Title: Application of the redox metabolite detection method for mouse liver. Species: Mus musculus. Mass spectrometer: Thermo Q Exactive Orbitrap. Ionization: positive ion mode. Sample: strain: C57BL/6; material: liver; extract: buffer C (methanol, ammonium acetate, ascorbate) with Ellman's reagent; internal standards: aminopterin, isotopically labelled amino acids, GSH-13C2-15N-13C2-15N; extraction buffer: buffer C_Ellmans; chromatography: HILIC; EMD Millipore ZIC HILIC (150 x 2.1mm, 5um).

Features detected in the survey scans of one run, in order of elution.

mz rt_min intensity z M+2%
129.139 15.42 2.5e4 - -
82.014 15.44 3.7e4 - -
422.865 15.47 2.6e4 - -
570.457 15.47 2.5e4 - -
195.138 15.47 1.9e4 - -
550.217 15.49 2.8e4 - -
121.101 15.49 1.9e4 - -
114.055 15.49 1.7e4 - -
239.102 15.52 2.8e4 - -
166.086 15.52 2.2e4 - -
285.200 15.52 1.9e4 - -
150.091 15.52 1.7e4 - -
221.138 15.52 1.7e4 - -
444.332 15.55 2.4e4 - -
314.147 15.55 2.2e4 - -
342.861 15.55 2.1e4 - -
221.074 15.55 1.7e4 - -
202.144 15.55 1.7e4 - -
305.268 15.57 1.9e4 - -
179.128 15.57 1.8e4 - -
151.075 15.57 1.7e4 - -
220.178 15.60 2.4e4 - -
539.163 15.60 1.7e4 - -
294.122 15.62 2.1e4 - -
101.071 15.62 2.1e4 - -
124.076 15.62 1.9e4 - -
139.018 15.65 1.5e5 - -
375.925 15.65 2.2e4 - -
111.117 15.65 1.7e4 - -
414.006 15.67 8.4e4 - -
435.300 15.67 1.9e4 - -
300.923 15.67 1.9e4 - -
218.984 15.67 1.8e4 - -
340.882 15.70 2.1e4 - -
251.070 15.70 2.1e4 - -
375.902 15.70 2.0e4 - -
235.154 15.70 1.7e4 - -
148.061 15.72 2.0e4 - -
90.055 15.72 1.9e4 - -
89.107 15.72 1.7e4 - -
